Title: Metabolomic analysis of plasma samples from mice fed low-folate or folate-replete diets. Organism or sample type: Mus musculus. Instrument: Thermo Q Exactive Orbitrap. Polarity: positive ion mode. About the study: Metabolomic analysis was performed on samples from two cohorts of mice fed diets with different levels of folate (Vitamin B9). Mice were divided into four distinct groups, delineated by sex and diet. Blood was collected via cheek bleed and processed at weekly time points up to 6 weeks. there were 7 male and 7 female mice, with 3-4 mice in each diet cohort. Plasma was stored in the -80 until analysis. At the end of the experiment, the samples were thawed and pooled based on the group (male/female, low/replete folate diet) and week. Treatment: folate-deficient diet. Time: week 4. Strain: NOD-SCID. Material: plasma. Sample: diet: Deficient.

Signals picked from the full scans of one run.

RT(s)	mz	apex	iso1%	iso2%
444	834.917	5.6e5	-	-
444	910.432	4.8e5	-	-
444	876.662	4.5e5	-	-
444	835.017	4.2e5	-	-
444	854.554	2.8e5	-	-
444	834.315	2.6e5	56	-
444	876.884	2.0e5	-	-
444	896.428	1.6e5	-	-
444	866.848	1.5e5	-	-
444	362.138	1.3e5	-	-
444	97.046	1.1e5	-	-
445	116.066	1.0e6	-	-
445	155.010	4.4e5	-	-
445	892.717	2.2e5	-	-
445	796.523	1.4e5	-	-
445	129.066	9.0e4	-	-
445	199.169	8.6e4	-	-
446	927.797	5.2e5	-	-
446	826.975	4.8e5	-	-
446	122.079	3.6e5	-	-
446	997.148	2.1e5	-	-
446	197.129	2.1e5	-	-
446	826.547	1.7e5	-	-
448	763.868	5.9e5	-	-
448	876.994	3.7e5	-	-
448	893.433	2.8e5	-	-
448	194.048	2.6e5	-	-
448	896.572	1.8e5	-	-
448	747.987	1.7e5	-	-
448	98.984	1.3e5	-	-
448	371.122	1.3e5	-	-
448	84.620	1.2e5	-	-
448	420.332	1.0e5	-	-
449	834.716	9.6e5	-	-
449	117.068	9.1e5	-	-
449	160.035	5.9e5	-	-
449	121.088	4.4e5	-	-
449	871.419	4.2e5	-	-
449	854.698	4.1e5	-	-
449	985.141	3.9e5	117	-
449	221.017	3.8e5	-	-
449	969.362	3.5e5	-	-
449	333.172	3.0e5	-	-
449	761.991	2.9e5	-	-
449	217.118	2.9e5	-	-
449	84.508	2.4e5	-	-
449	225.033	2.1e5	-	-
449	74.072	1.8e5	-	-
449	205.003	1.7e5	-	-
449	74.096	1.3e5	-	-
449	96.998	1.1e5	-	-
449	113.071	9.8e4	-	-
450	910.683	8.9e5	87	-
450	219.019	7.8e5	-	-
450	872.705	5.8e5	-	-
450	241.155	4.8e5	-	-
450	764.620	3.6e5	-	-
450	138.053	3.1e5	-	-
450	762.115	2.4e5	-	-
450	498.281	2.4e5	-	-
450	177.087	2.1e5	-	-
450	835.218	1.8e5	-	-
450	166.048	1.7e5	-	-
450	136.062	1.1e5	-	-
451	116.038	8.6e5	-	-
451	122.050	2.2e5	-	-
451	163.111	1.4e5	-	-
452	116.104	9.3e5	-	-
452	122.080	4.3e5	-	-
452	896.286	2.8e5	-	-
452	122.120	2.3e5	-	-
452	852.744	2.3e5	126	-
452	827.118	2.1e5	-	-
452	200.128	1.9e5	-	-
452	97.014	1.4e5	-	-
452	97.030	1.2e5	-	-
453	157.097	3.8e5	-	-
453	963.470	3.1e5	-	-
453	876.554	1.8e5	-	-
455	854.841	5.4e5	-	-
455	893.290	3.3e5	-	-
455	835.017	3.1e5	-	-
455	805.554	1.7e5	-	-
455	963.361	1.5e5	-	-
456	217.155	5.8e5	-	-
456	876.772	3.3e5	-	-
456	404.148	1.9e5	-	-
456	453.234	1.8e5	-	-
456	378.085	1.4e5	-	-
456	107.620	1.1e5	-	-
456	190.108	1.1e5	-	-
457	211.105	3.3e5	-	-
457	872.127	2.2e5	-	-
457	928.018	1.6e5	-	-
457	143.082	1.6e5	-	-
457	175.058	1.4e5	-	-
457	405.199	1.0e5	-	-
458	964.470	3.0e5	-	-
458	213.123	2.5e5	-	-
458	126.091	2.3e5	-	-
